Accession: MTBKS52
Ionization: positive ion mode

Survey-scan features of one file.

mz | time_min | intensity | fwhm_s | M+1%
115.967 | 7.10 | 1.9e1 | 5 | -
110.020 | 7.11 | 2.5e1 | 11 | -
111.985 | 7.11 | 2.4e1 | 5 | -
117.961 | 7.11 | 1.3e1 | 5 | -
137.982 | 7.12 | 7.9e0 | 4 | -
360.274 | 7.15 | 4.2e1 | 5 | -
171.147 | 7.15 | 8.0e0 | 7 | -
159.120 | 7.15 | 4.2e1 | 4 | 19
235.170 | 7.15 | 3.5e1 | 3 | -
267.067 | 7.15 | 3.1e1 | 3 | -
708.384 | 7.15 | 2.9e1 | 3 | -
387.150 | 7.15 | 2.8e1 | 5 | -
154.999 | 7.15 | 2.7e1 | 4 | -
603.426 | 7.15 | 2.4e1 | 3 | -
424.170 | 7.15 | 2.1e1 | 5 | -
167.145 | 7.15 | 1.7e1 | 3 | -
621.423 | 7.15 | 1.6e1 | 3 | -
257.192 | 7.16 | 4.9e1 | 4 | -
213.146 | 7.16 | 3.6e1 | 3 | -
177.128 | 7.16 | 3.3e1 | 4 | -
374.293 | 7.16 | 3.3e1 | 5 | -
505.352 | 7.16 | 3.0e1 | 3 | -
679.443 | 7.16 | 2.9e1 | 3 | -
133.104 | 7.16 | 2.5e1 | 4 | -
382.146 | 7.16 | 2.0e1 | 4 | -
135.114 | 7.16 | 1.6e1 | 4 | -
775.273 | 7.16 | 1.2e1 | 4 | -
194.583 | 7.16 | 1.0e1 | 3 | -
196.143 | 7.17 | 2.6e1 | 3 | -
158.004 | 7.19 | 1.4e1 | 3 | -
201.005 | 7.20 | 1.7e1 | 5 | -
113.018 | 7.20 | 9.1e0 | 10 | -
110.016 | 7.21 | 2.9e1 | 7 | -
143.961 | 7.21 | 1.7e1 | 7 | -
144.981 | 7.24 | 8.5e0 | 6 | -
112.017 | 7.25 | 4.4e1 | 7 | -
111.984 | 7.25 | 2.4e1 | 5 | -
139.989 | 7.25 | 2.3e1 | 4 | -
145.931 | 7.25 | 1.4e1 | 3 | -
140.990 | 7.25 | 1.1e1 | 3 | -
156.971 | 7.26 | 1.1e1 | 3 | -
142.965 | 7.27 | 1.3e1 | 4 | -
201.005 | 7.28 | 1.7e1 | 4 | -
171.995 | 7.28 | 1.6e1 | 5 | -
169.982 | 7.29 | 1.7e1 | 3 | -
126.962 | 7.30 | 9.1e0 | 12 | -
102.090 | 7.31 | 2.2e1 | 5 | -
169.979 | 7.31 | 1.8e1 | 7 | -
184.987 | 7.31 | 1.2e1 | 5 | -
112.518 | 7.31 | 1.0e1 | 7 | -
154.998 | 7.32 | 3.2e1 | 6 | -
114.969 | 7.32 | 1.6e1 | 4 | -
158.006 | 7.35 | 2.0e1 | 5 | -
165.997 | 7.36 | 7.1e0 | 7 | -
110.018 | 7.37 | 3.0e1 | 16 | -
102.093 | 7.37 | 2.4e1 | 3 | -
111.518 | 7.37 | 1.2e1 | 8 | -
186.959 | 7.38 | 5.5e1 | 26 | -
111.986 | 7.38 | 2.3e1 | 3 | -
140.996 | 7.38 | 1.1e1 | 9 | -
147.968 | 7.38 | 7.1e0 | 3 | -
226.182 | 7.39 | 1.8e1 | 2 | -
114.971 | 7.39 | 1.4e1 | 6 | -
186.955 | 7.41 | 4.8e1 | 5 | -
432.107 | 7.41 | 1.5e1 | 3 | -
143.959 | 7.42 | 2.1e1 | 4 | -
185.988 | 7.42 | 1.1e1 | 6 | -
115.966 | 7.44 | 2.7e1 | 9 | -
114.967 | 7.44 | 1.2e1 | 5 | -
182.984 | 7.45 | 2.6e1 | 7 | -
142.964 | 7.46 | 8.6e0 | 6 | -
154.998 | 7.47 | 3.1e1 | 8 | -
112.960 | 7.47 | 1.7e1 | 4 | -
137.989 | 7.47 | 8.8e0 | 5 | -
112.015 | 7.48 | 4.1e1 | 15 | -
184.981 | 7.48 | 1.2e1 | 5 | -
115.964 | 7.48 | 1.9e1 | 8 | -
159.967 | 7.48 | 1.6e1 | 9 | -
126.958 | 7.49 | 1.1e1 | 9 | -
169.973 | 7.50 | 1.6e1 | 12 | -
149.958 | 7.50 | 7.3e0 | 6 | -
102.092 | 7.51 | 2.6e1 | 7 | -
171.993 | 7.51 | 1.6e1 | 6 | -
100.009 | 7.51 | 1.0e1 | 4 | -
513.186 | 7.51 | 7.1e0 | 4 | -
238.066 | 7.52 | 4.3e1 | 3 | -
112.956 | 7.52 | 1.4e1 | 5 | -
294.125 | 7.52 | 8.1e0 | 4 | -
211.134 | 7.53 | 2.1e1 | 4 | -
117.960 | 7.53 | 9.1e0 | 8 | -
102.010 | 7.53 | 7.1e0 | 5 | -
182.983 | 7.54 | 3.2e1 | 4 | -
525.144 | 7.56 | 1.0e1 | 4 | -
719.409 | 7.59 | 5.3e1 | 3 | 32
267.067 | 7.59 | 4.9e1 | 4 | -
159.116 | 7.59 | 4.8e1 | 3 | -
362.287 | 7.59 | 3.0e1 | 3 | -
151.111 | 7.59 | 1.9e1 | 3 | -
259.210 | 7.59 | 1.7e1 | 5 | -
489.369 | 7.59 | 1.5e1 | 4 | -
779.307 | 7.59 | 1.2e1 | 3 | -
425.183 | 7.59 | 1.0e1 | 5 | -
354.238 | 7.59 | 5.3e1 | 4 | -
683.472 | 7.59 | 3.4e1 | 2 | -
389.160 | 7.59 | 2.4e1 | 5 | -
607.456 | 7.59 | 1.4e1 | 3 | -
135.119 | 7.60 | 2.7e1 | 3 | -
481.305 | 7.60 | 2.4e1 | 2 | -
107.086 | 7.61 | 1.2e1 | 4 | -
161.134 | 7.61 | 8.1e0 | 3 | -
123.123 | 7.62 | 7.1e0 | 3 | -
147.116 | 7.63 | 2.9e1 | 4 | -
112.017 | 7.64 | 4.8e1 | 10 | -
112.519 | 7.64 | 1.0e1 | 5 | -
182.984 | 7.64 | 2.1e1 | 2 | -
158.002 | 7.64 | 2.0e1 | 3 | -
143.960 | 7.65 | 1.0e1 | 6 | -
391.273 | 7.65 | 7.1e0 | 4 | -
110.018 | 7.67 | 2.8e1 | 10 | -
273.086 | 7.69 | 2.6e1 | 3 | -
121.103 | 7.69 | 2.0e1 | 3 | -
268.077 | 7.70 | 3.1e1 | 5 | -
752.322 | 7.70 | 1.0e1 | 2 | -
327.130 | 7.70 | 6.7e0 | 4 | -
133.099 | 7.70 | 2.2e1 | 3 | -
115.965 | 7.75 | 2.6e1 | 4 | -
113.015 | 7.75 | 8.1e0 | 5 | -
131.971 | 7.75 | 7.1e0 | 10 | -
112.015 | 7.75 | 4.8e1 | 9 | -
154.996 | 7.75 | 3.2e1 | 5 | -
143.957 | 7.76 | 1.3e1 | 4 | -
112.960 | 7.77 | 1.7e1 | 10 | -
241.886 | 7.78 | 2.1e1 | 14 | -
201.009 | 7.78 | 2.1e1 | 3 | -
114.970 | 7.79 | 1.6e1 | 12 | -
111.517 | 7.79 | 1.2e1 | 3 | -
159.964 | 7.80 | 1.8e1 | 9 | -
158.008 | 7.80 | 1.1e1 | 3 | -
149.954 | 7.82 | 8.6e0 | 3 | -
110.522 | 7.82 | 8.1e0 | 6 | -
113.017 | 7.85 | 9.2e0 | 9 | -
171.992 | 7.86 | 2.2e1 | 6 | -
201.004 | 7.86 | 2.0e1 | 3 | -
112.513 | 7.86 | 7.1e0 | 3 | -
115.967 | 7.89 | 2.5e1 | 11 | -
139.988 | 7.89 | 2.4e1 | 6 | -
140.991 | 7.89 | 1.2e1 | 6 | -
111.982 | 7.90 | 3.2e1 | 22 | -
184.985 | 7.90 | 1.8e1 | 4 | -
117.966 | 7.92 | 8.3e0 | 5 | -
102.090 | 7.92 | 1.8e1 | 6 | -
682.277 | 7.92 | 1.7e1 | 5 | -
257.230 | 7.93 | 3.7e1 | 4 | -
112.957 | 7.94 | 1.9e1 | 3 | -
171.991 | 7.94 | 1.1e1 | 5 | -
505.280 | 7.94 | 1.0e1 | 4 | -
506.295 | 7.94 | 7.1e0 | 5 | -
607.312 | 7.95 | 2.9e1 | 4 | -
156.965 | 7.95 | 1.3e1 | 3 | -
186.955 | 7.96 | 4.2e1 | 5 | -
636.227 | 7.96 | 2.4e1 | 5 | -
641.248 | 7.96 | 1.8e1 | 3 | -
299.236 | 7.97 | 2.6e1 | 3 | -
101.073 | 7.97 | 8.1e0 | 3 | -
182.987 | 7.99 | 2.1e1 | 3 | -
158.003 | 7.99 | 1.2e1 | 9 | -
112.963 | 8.01 | 1.8e1 | 7 | -
159.968 | 8.01 | 1.6e1 | 7 | -
171.996 | 8.02 | 1.6e1 | 8 | -
258.891 | 8.03 | 1.4e1 | 5 | -
100.011 | 8.03 | 7.9e0 | 4 | -
241.885 | 8.05 | 2.4e1 | 7 | -
154.997 | 8.06 | 3.5e1 | 9 | -
112.517 | 8.06 | 1.1e1 | 11 | -
169.981 | 8.08 | 1.7e1 | 7 | -
142.960 | 8.08 | 1.1e1 | 3 | -
117.933 | 8.08 | 1.0e1 | 4 | -
114.966 | 8.09 | 1.4e1 | 6 | -
185.991 | 8.10 | 1.3e1 | 7 | -
102.089 | 8.11 | 1.6e1 | 5 | -
139.957 | 8.11 | 7.1e0 | 5 | -
115.964 | 8.13 | 2.3e1 | 9 | -
111.983 | 8.13 | 1.9e1 | 2 | -
140.954 | 8.13 | 1.2e1 | 4 | -
111.519 | 8.13 | 1.8e1 | 25 | -
128.949 | 8.14 | 5.0e1 | 3 | -
113.016 | 8.14 | 1.1e1 | 6 | -
208.949 | 8.15 | 6.7e0 | 3 | -
139.989 | 8.16 | 1.5e1 | 4 | -
102.093 | 8.17 | 2.2e1 | 13 | -
184.981 | 8.17 | 1.6e1 | 6 | -
159.966 | 8.18 | 1.8e1 | 9 | -
258.884 | 8.19 | 1.4e1 | 4 | -
137.983 | 8.19 | 8.8e0 | 5 | -
131.969 | 8.19 | 7.1e0 | 13 | -
171.988 | 8.21 | 2.0e1 | 5 | -
111.983 | 8.23 | 3.0e1 | 10 | -
169.977 | 8.23 | 1.8e1 | 9 | -
158.005 | 8.24 | 1.6e1 | 7 | -
154.996 | 8.24 | 3.5e1 | 16 | -
201.007 | 8.25 | 2.4e1 | 10 | -
114.969 | 8.25 | 1.3e1 | 2 | -
101.068 | 8.28 | 8.1e0 | 9 | -
140.993 | 8.29 | 1.2e1 | 5 | -
171.996 | 8.30 | 1.6e1 | 5 | -
143.962 | 8.30 | 2.0e1 | 3 | -
182.980 | 8.34 | 2.7e1 | 4 | -
112.516 | 8.34 | 1.1e1 | 5 | -
101.511 | 8.34 | 8.1e0 | 3 | -
125.965 | 8.35 | 7.1e0 | 4 | -
303.877 | 8.35 | 1.3e1 | 7 | -
139.991 | 8.36 | 2.5e1 | 9 | -
117.962 | 8.36 | 1.3e1 | 8 | -
186.957 | 8.37 | 5.5e1 | 20 | -
111.521 | 8.37 | 2.0e1 | 13 | -
241.887 | 8.38 | 2.7e1 | 9 | -
258.897 | 8.38 | 1.7e1 | 6 | -
143.959 | 8.38 | 1.6e1 | 3 | -
153.985 | 8.39 | 7.4e0 | 4 | -
100.012 | 8.39 | 6.1e0 | 4 | -
158.153 | 8.40 | 1.5e1 | 4 | -
130.006 | 8.40 | 1.2e1 | 4 | -
111.983 | 8.41 | 3.1e1 | 7 | -
113.016 | 8.41 | 1.4e1 | 7 | -
139.985 | 8.44 | 3.0e1 | 3 | -
258.889 | 8.44 | 1.3e1 | 5 | -
165.986 | 8.46 | 6.7e0 | 5 | -
114.971 | 8.46 | 9.8e0 | 4 | -
112.511 | 8.46 | 7.1e0 | 5 | -
201.008 | 8.49 | 2.1e1 | 9 | -
111.518 | 8.51 | 1.9e1 | 8 | -
100.013 | 8.51 | 8.9e0 | 12 | -
158.005 | 8.52 | 1.3e1 | 4 | -
131.967 | 8.52 | 7.1e0 | 3 | -
139.988 | 8.53 | 2.8e1 | 6 | -
184.983 | 8.57 | 2.4e1 | 10 | -
114.969 | 8.57 | 1.6e1 | 6 | -
112.520 | 8.57 | 1.1e1 | 7 | -
149.954 | 8.57 | 8.1e0 | 4 | -
169.977 | 8.58 | 1.8e1 | 8 | -
201.004 | 8.59 | 2.2e1 | 4 | -
126.958 | 8.60 | 1.1e1 | 4 | -
242.887 | 8.60 | 1.1e1 | 8 | -
142.968 | 8.62 | 1.5e1 | 5 | -
156.970 | 8.62 | 1.5e1 | 6 | -
155.000 | 8.63 | 3.5e1 | 5 | -
110.516 | 8.63 | 7.1e0 | 4 | -
102.014 | 8.63 | 6.5e0 | 4 | -
303.889 | 8.66 | 1.2e1 | 3 | -
102.092 | 8.67 | 2.0e1 | 9 | -
113.061 | 8.67 | 8.1e0 | 3 | -
138.983 | 8.68 | 8.1e0 | 5 | -
101.071 | 8.68 | 7.1e0 | 5 | -
171.995 | 8.68 | 1.5e1 | 8 | -
112.517 | 8.69 | 1.5e1 | 3 | -
111.522 | 8.71 | 1.9e1 | 6 | -
208.942 | 8.71 | 7.6e0 | 3 | -
236.952 | 8.71 | 7.1e0 | 9 | -
126.959 | 8.72 | 7.1e0 | 4 | -
201.008 | 8.74 | 2.0e1 | 5 | -
111.983 | 8.74 | 2.6e1 | 4 | -
185.987 | 8.74 | 1.1e1 | 9 | -
115.965 | 8.77 | 2.9e1 | 35 | -
184.989 | 8.77 | 1.6e1 | 4 | -
182.985 | 8.79 | 3.5e1 | 5 | -
159.968 | 8.79 | 1.4e1 | 4 | -
112.521 | 8.79 | 1.1e1 | 6 | -
130.002 | 8.79 | 1.1e1 | 5 | -
113.015 | 8.79 | 1.0e1 | 6 | -
201.005 | 8.79 | 2.3e1 | 7 | -
169.979 | 8.79 | 1.9e1 | 8 | -
176.974 | 8.80 | 9.1e0 | 4 | -
139.985 | 8.81 | 3.3e1 | 4 | -
184.981 | 8.81 | 1.7e1 | 5 | -
171.999 | 8.81 | 1.3e1 | 4 | -
140.997 | 8.81 | 8.1e0 | 6 | -
100.011 | 8.83 | 9.0e0 | 9 | -
158.005 | 8.85 | 1.1e1 | 8 | -
169.974 | 8.86 | 1.9e1 | 7 | -
275.201 | 8.87 | 1.6e1 | 2 | -
112.517 | 8.87 | 1.4e1 | 15 | -
153.984 | 8.87 | 8.1e0 | 6 | -
111.519 | 8.89 | 2.0e1 | 12 | -
145.960 | 8.89 | 6.8e0 | 5 | -
139.991 | 8.90 | 2.7e1 | 8 | -
117.961 | 8.92 | 1.5e1 | 4 | -
186.961 | 8.93 | 4.8e1 | 5 | -
114.975 | 8.93 | 1.1e1 | 5 | -
117.933 | 8.94 | 1.0e1 | 4 | -
144.985 | 8.94 | 9.1e0 | 7 | -
127.965 | 8.95 | 9.1e0 | 5 | -
201.010 | 8.96 | 2.3e1 | 6 | -
111.984 | 8.96 | 2.1e1 | 4 | -
113.018 | 8.96 | 1.6e1 | 5 | -
201.007 | 8.96 | 2.2e1 | 5 | -
156.971 | 8.97 | 1.3e1 | 4 | -
149.948 | 8.97 | 1.3e1 | 4 | -
154.998 | 8.98 | 3.7e1 | 16 | -
159.964 | 8.98 | 1.3e1 | 8 | -
142.964 | 8.98 | 1.2e1 | 2 | -
126.958 | 9.00 | 9.1e0 | 5 | -
139.989 | 9.01 | 2.8e1 | 7 | -
258.891 | 9.01 | 1.8e1 | 14 | -
110.522 | 9.02 | 6.1e0 | 4 | -
169.979 | 9.04 | 2.0e1 | 11 | -
303.886 | 9.05 | 1.3e1 | 4 | -
145.933 | 9.06 | 1.6e1 | 4 | -
113.015 | 9.06 | 1.3e1 | 6 | -
186.961 | 9.07 | 5.0e1 | 5 | -
130.011 | 9.07 | 7.4e0 | 6 | -
111.982 | 9.07 | 3.8e1 | 7 | -
154.992 | 9.07 | 2.9e1 | 10 | -
140.995 | 9.07 | 1.6e1 | 7 | -
100.012 | 9.07 | 1.1e1 | 3 | -
182.980 | 9.08 | 3.5e1 | 12 | -
149.030 | 9.10 | 9.1e0 | 6 | -
488.258 | 9.11 | 3.2e1 | 5 | -
281.102 | 9.11 | 2.9e1 | 5 | -
102.092 | 9.11 | 2.1e1 | 9 | -
791.392 | 9.12 | 2.5e1 | 4 | -
366.038 | 9.12 | 1.9e1 | 5 | -
114.975 | 9.12 | 8.8e0 | 6 | -
144.988 | 9.12 | 7.1e0 | 9 | -
487.100 | 9.12 | 2.8e1 | 3 | -
114.969 | 9.12 | 1.1e1 | 10 | -
140.957 | 9.12 | 9.1e0 | 3 | -
433.249 | 9.13 | 3.9e1 | 3 | -
154.998 | 9.13 | 2.9e1 | 5 | -
184.983 | 9.13 | 2.0e1 | 6 | -
370.177 | 9.13 | 7.1e0 | 2 | -
143.957 | 9.16 | 2.5e1 | 21 | -
288.293 | 9.16 | 1.5e1 | 7 | -
186.960 | 9.18 | 5.2e1 | 4 | -
140.991 | 9.20 | 1.2e1 | 6 | -
111.519 | 9.21 | 2.5e1 | 17 | -
112.960 | 9.23 | 3.1e1 | 7 | -
186.957 | 9.23 | 5.1e1 | 10 | -
153.981 | 9.23 | 9.1e0 | 4 | -
155.972 | 9.23 | 6.6e0 | 4 | -
102.091 | 9.24 | 1.6e1 | 8 | -
114.971 | 9.24 | 1.1e1 | 4 | -
142.953 | 9.25 | 7.1e0 | 2 | -
165.986 | 9.25 | 7.1e0 | 3 | -
117.958 | 9.26 | 1.4e1 | 6 | -
169.977 | 9.28 | 2.4e1 | 7 | -
115.964 | 9.28 | 2.5e1 | 15 | 8
185.984 | 9.28 | 1.5e1 | 13 | -
243.881 | 9.28 | 8.5e0 | 3 | -
145.935 | 9.30 | 1.5e1 | 2 | -
179.106 | 9.30 | 9.1e0 | 3 | -
115.964 | 9.31 | 2.5e1 | 15 | -
258.888 | 9.31 | 1.8e1 | 7 | -
110.018 | 9.33 | 4.3e1 | 112 | -
201.008 | 9.33 | 2.2e1 | 9 | -
171.994 | 9.33 | 2.1e1 | 7 | -
111.983 | 9.34 | 2.8e1 | 11 | -
159.967 | 9.34 | 1.6e1 | 4 | -
158.004 | 9.34 | 1.8e1 | 8 | -
149.955 | 9.34 | 8.1e0 | 6 | -
114.969 | 9.36 | 1.1e1 | 5 | -
130.004 | 9.36 | 8.1e0 | 4 | -
101.010 | 9.38 | 7.1e0 | 4 | -
241.891 | 9.39 | 2.4e1 | 3 | -
139.989 | 9.39 | 3.8e1 | 13 | -
102.096 | 9.39 | 1.4e1 | 9 | -
117.954 | 9.39 | 1.2e1 | 3 | -
144.983 | 9.39 | 8.1e0 | 5 | -
154.995 | 9.40 | 3.5e1 | 12 | -
143.959 | 9.41 | 1.9e1 | 6 | -
186.960 | 9.42 | 5.4e1 | 4 | -
130.965 | 9.42 | 5.4e1 | 4 | -
165.987 | 9.43 | 7.1e0 | 3 | -
128.953 | 9.44 | 5.5e1 | 54 | -
117.961 | 9.44 | 1.3e1 | 3 | -
112.958 | 9.45 | 2.1e1 | 5 | -
100.011 | 9.45 | 1.3e1 | 3 | -
158.007 | 9.46 | 1.2e1 | 2 | -
182.978 | 9.47 | 2.8e1 | 4 | -
185.988 | 9.47 | 9.6e0 | 5 | -
115.968 | 9.48 | 3.0e1 | 13 | -
112.515 | 9.48 | 9.1e0 | 8 | -
112.519 | 9.49 | 1.4e1 | 6 | -
243.890 | 9.49 | 1.2e1 | 4 | -
184.982 | 9.50 | 2.1e1 | 4 | -
158.002 | 9.51 | 1.6e1 | 7 | -
100.511 | 9.54 | 2.8e1 | 5 | -
303.887 | 9.54 | 1.1e1 | 10 | -
159.971 | 9.55 | 1.8e1 | 5 | -
171.992 | 9.56 | 1.6e1 | 10 | -
100.010 | 9.56 | 8.1e0 | 7 | -
111.522 | 9.56 | 2.2e1 | 10 | -
102.091 | 9.56 | 1.5e1 | 6 | -
275.200 | 9.56 | 1.2e1 | 3 | -
114.973 | 9.57 | 1.7e1 | 2 | -
258.891 | 9.57 | 1.4e1 | 10 | -
113.018 | 9.57 | 1.3e1 | 5 | -
140.996 | 9.58 | 1.5e1 | 4 | -
149.952 | 9.58 | 8.1e0 | 5 | -
101.509 | 9.60 | 7.1e0 | 4 | -
111.985 | 9.61 | 1.9e1 | 4 | -
